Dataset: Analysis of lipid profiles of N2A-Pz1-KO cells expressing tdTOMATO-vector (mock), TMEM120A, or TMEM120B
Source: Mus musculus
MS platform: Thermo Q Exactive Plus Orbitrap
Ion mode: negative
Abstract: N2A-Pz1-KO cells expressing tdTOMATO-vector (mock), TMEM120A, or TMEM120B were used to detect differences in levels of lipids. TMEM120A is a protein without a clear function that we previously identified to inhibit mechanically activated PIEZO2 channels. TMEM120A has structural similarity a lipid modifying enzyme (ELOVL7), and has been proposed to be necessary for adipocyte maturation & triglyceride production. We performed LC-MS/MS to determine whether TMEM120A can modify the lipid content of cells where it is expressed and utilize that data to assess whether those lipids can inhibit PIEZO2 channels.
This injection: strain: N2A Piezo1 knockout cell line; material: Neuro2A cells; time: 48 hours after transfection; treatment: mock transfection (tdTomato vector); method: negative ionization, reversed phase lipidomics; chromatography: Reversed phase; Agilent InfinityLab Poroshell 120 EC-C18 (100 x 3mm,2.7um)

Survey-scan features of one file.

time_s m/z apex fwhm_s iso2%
1316 426.9945 4.8e4 134 -
1317 286.0391 1.3e5 7 -
1319 271.0200 7.6e4 251 -
1319 338.9372 6.2e4 57 -
1320 424.9973 1.2e5 272 -
1321 507.0002 8.5e4 173 -
1322 365.9562 9.7e4 226 -
1322 447.9593 6.6e4 43 -
1323 534.0190 8.5e4 156 -
1323 248.0802 4.7e4 7 -
1324 497.1672 2.2e5 19 -
1324 519.1490 1.2e5 17 -
1324 501.2420 7.2e4 197 -
1324 601.1522 6.4e4 14 -
1324 483.1516 5.9e4 18 -
1324 589.0034 5.8e4 13 -
1324 616.0229 5.4e4 13 -
1324 225.9946 1.4e5 254 -
1325 671.0065 4.9e4 10 -
1326 498.1706 7.1e4 17 -
1327 375.9849 8.1e4 13 -
1327 348.9660 9.9e4 15 -
1327 457.9881 6.3e4 15 -
1328 240.9835 1.3e5 8 -
1328 435.0262 1.1e5 15 -
1328 845.0454 4.8e4 9 -
1328 282.9757 1.2e5 18 -
1328 353.0230 1.2e5 18 -
1328 517.0290 8.7e4 15 -
1328 430.9691 8.7e4 11 -
1328 594.9752 6.7e4 10 -
1328 676.9802 6.4e4 11 -
1328 763.0413 5.6e4 12 -
1328 266.9630 5.4e4 12 -
1329 307.9976 2.8e5 118 -
1329 526.9876 2.1e5 13 -
1329 225.9946 1.4e5 3 -
1329 368.0420 1.3e5 180 -
1329 512.9720 8.2e4 12 -
1329 681.0371 8.0e4 9 -
1329 539.9910 5.5e4 13 -
1329 465.0159 4.7e4 11 -
1329 217.0031 2.8e5 15 -
1330 605.0038 1.2e5 12 -
1330 703.9990 4.9e4 9 -
1330 280.9787 3.5e5 20 -
1330 204.0359 2.7e5 7 -
1330 613.0485 2.5e5 12 -
1330 523.0008 1.3e5 10 -
1330 225.9946 1.3e5 7 -
1330 777.0568 1.2e5 10 -
1330 636.0100 1.0e5 13 -
1330 446.9819 1.0e5 15 -
1330 718.0144 6.7e4 11 -
1331 531.0446 3.5e5 15 -
1331 209.0044 2.7e5 6 -
1331 364.9787 1.5e5 15 -
1331 431.3370 1.1e5 12 -
1331 341.1088 1.0e5 17 -
1331 450.0452 8.9e4 18 -
1331 769.0129 5.6e4 8 -
1332 390.0006 3.3e5 22 -
1332 401.1301 2.3e5 13 -
1332 687.0087 1.1e5 10 -
1332 599.0322 8.9e4 12 -
1332 614.0520 6.7e4 13 -
1332 859.0609 5.6e4 9 -
1332 758.9848 5.1e4 10 -
1332 610.9883 4.8e4 11 -
1332 362.9817 3.8e5 16 -
1332 472.0037 2.5e5 16 -
1332 695.0526 1.5e5 12 -
1332 690.9960 1.2e5 11 -
1332 227.0540 1.1e5 15 -
1332 773.0006 8.2e4 10 35
1332 348.0288 8.0e4 10 -
1332 343.9946 5.6e4 11 -
1333 783.0283 1.9e5 9 -
1333 554.0070 1.7e5 13 -
1333 374.0138 1.4e5 10 -
1333 440.9980 1.3e5 11 -
1333 947.0367 6.7e4 6 -
1333 799.0018 6.2e4 7 -
1333 692.9926 4.9e4 10 -
1333 444.9848 2.9e5 15 -
1333 879.0479 2.0e5 8 -
1333 483.1331 1.4e5 11 -
1333 276.9918 1.1e5 10 -
1333 289.0494 5.7e4 11 -
1333 775.0494 5.0e4 9 -
1334 608.9909 1.5e5 13 -
1334 358.9948 1.2e5 12 -
1334 865.0324 1.2e5 9 -
1334 266.0258 8.5e4 11 -
1334 528.9844 7.4e4 12 -
1334 404.9982 6.7e4 7 -
1334 743.0119 6.0e4 9 -
1334 226.0577 5.7e4 16 -
1334 565.1364 5.4e4 10 -
1335 649.0093 3.1e5 8 -
1335 593.0204 1.9e5 10 -
1335 675.0252 1.7e5 9 -
1335 611.0413 1.2e5 11 -
1335 634.9939 1.2e5 9 -
1335 388.9843 1.0e5 9 -
1335 716.9979 9.5e4 8 -
1335 579.0048 8.0e4 10 -
1335 430.0320 6.4e4 10 -
1335 209.0044 3.1e5 4 -
1335 511.0173 1.7e5 9 -
1335 757.0295 1.2e5 9 -
1335 484.0401 1.1e5 7 -
1335 220.9907 7.9e4 7 -
1335 269.0130 5.7e4 7 -
1335 418.9741 5.5e4 7 -
1335 229.0308 5.3e4 7 -
1336 447.0347 3.5e5 11 16
1336 529.0376 1.7e5 10 12
1336 285.0263 1.5e5 8 -
1336 446.9544 1.3e5 6 -
1336 470.9875 1.1e5 9 -
1336 553.0366 1.1e5 8 -
1336 566.0433 9.2e4 8 -
1336 284.0290 9.2e4 11 -
1336 839.0335 8.4e4 8 -
1336 661.0077 7.1e4 10 -
1336 369.9973 6.5e4 188 -
1336 342.0781 6.3e4 6 -
1336 895.0216 6.0e4 8 -
1336 838.5638 5.5e4 7 -
1336 497.0016 5.1e4 13 -
1336 731.0134 2.5e5 8 -
1336 364.9513 1.5e5 7 -
1336 552.9902 1.3e5 10 -
1336 813.0175 1.2e5 9 -
1336 528.9572 8.6e4 6 -
1336 306.9813 8.3e4 7 -
1336 961.0522 7.5e4 8 -
1336 693.0452 7.3e4 9 -
1336 610.9608 6.8e4 6 -
1336 648.0465 5.7e4 7 -
1336 351.0159 5.6e4 5 -
1336 400.9985 4.8e4 7 -
1337 282.9482 2.1e5 7 -
1337 320.0339 1.7e5 6 -
1337 238.9940 1.6e5 8 -
1337 238.0309 1.2e5 6 -
1337 260.0751 1.1e5 6 -
1337 627.0189 8.7e4 22 -
1337 433.0191 5.5e4 15 -
1337 892.5326 4.9e4 6 -
1337 203.0234 2.8e5 122 -
1337 200.9452 2.2e5 6 -
1337 402.0371 1.4e5 7 -
1337 872.6424 1.4e5 17 -
1337 810.5291 1.0e5 6 -
1337 894.6241 4.7e4 8 -
1338 709.0229 6.8e4 15 -
1341 219.0276 9.7e4 11 -
1341 834.5311 6.9e4 16 -
1341 217.0348 5.9e4 11 -
1341 786.5319 5.2e4 13 -
1342 788.5475 3.0e5 16 12
1342 218.0312 1.2e5 5 -
1342 816.5787 7.4e4 17 -
1342 760.5166 7.2e4 17 14
1342 836.5492 6.5e4 16 -
1342 844.6116 1.0e5 19 -
1342 842.5960 5.3e4 18 -
1343 471.2629 1.6e5 16 -
1343 484.2708 9.6e4 13 -
1344 470.2548 1.9e5 14 -
1344 218.0312 1.1e5 10 -
1345 457.2471 6.8e4 10 -
1346 482.2548 2.1e5 15 -
1346 483.2632 1.2e5 12 -
1346 818.3107 8.0e4 17 -
1347 234.9760 8.0e4 6 -
1349 234.9759 1.1e5 2 -
1350 202.9876 9.2e4 5 -
1354 202.9876 1.5e5 5 -
1356 202.0265 3.4e5 30 -
1356 441.0180 6.8e4 22 -
1357 202.9875 1.8e5 3 -
1358 218.9991 1.1e5 29 -
1360 359.0147 2.3e5 23 5
1361 202.9876 2.2e5 5 -
1361 235.9738 1.4e5 14 -
1362 580.9869 5.2e4 43 -
1364 232.0140 7.4e4 26 -
1364 234.9759 2.4e5 29 -
1365 202.9875 2.3e5 7 -
1365 614.9852 6.1e4 25 -
1366 375.9957 8.0e4 29 -
1366 235.9737 1.6e5 7 -
1367 254.9494 6.0e4 34 -
1368 240.9697 1.2e5 11 -
1368 532.9814 5.9e4 21 -
1369 221.0247 6.8e4 7 -
1372 202.9876 2.3e5 32 -
1377 203.0232 1.8e5 5 -
1378 249.9782 6.5e4 16 -
1380 234.9759 1.4e5 3 -
1380 235.9737 1.1e5 5 -
1382 218.9990 7.9e4 10 -
1383 203.0232 1.6e5 4 -
1383 226.0169 9.6e4 20 -
1383 242.9665 9.5e4 64 -
1384 234.9759 1.4e5 4 -
1386 203.0232 1.5e5 3 -
1387 234.9759 1.4e5 3 -
1387 203.0232 1.4e5 2 -
1388 226.0169 1.2e5 12 -
1390 234.9759 1.3e5 10 -
1391 203.0232 1.5e5 5 -
1391 218.9991 7.5e4 8 -
1395 203.0232 1.5e5 4 -
1398 226.0169 1.2e5 4 -
1398 203.0232 1.4e5 6 -
1399 234.9759 1.2e5 3 -
1402 240.9834 7.5e4 42 -
1403 218.9991 7.1e4 18 -
1404 202.9875 1.8e5 34 -
1405 234.9758 1.0e5 3 -
1406 249.9782 9.5e4 29 -
1408 234.9759 1.2e5 5 -
1410 254.9391 6.0e4 70 -
1411 203.0232 1.4e5 8 -
1412 203.0232 1.5e5 4 -
1413 234.9759 1.1e5 7 -
1416 203.0232 1.3e5 2 -
1421 226.0169 1.2e5 23 -
1421 240.9834 9.1e4 22 -
1421 218.9722 7.4e4 73 -
1422 249.9782 9.4e4 17 -
1424 234.9758 1.1e5 5 -
1424 218.9991 6.8e4 18 -
1425 203.0232 1.6e5 13 -
1426 296.9503 5.3e4 56 -
1430 234.9759 1.1e5 4 -
1432 226.0169 1.2e5 7 -
1432 234.9759 1.1e5 3 -
1435 203.0232 1.6e5 8 -
1437 234.9758 9.6e4 6 -
1439 240.9834 7.3e4 4 -
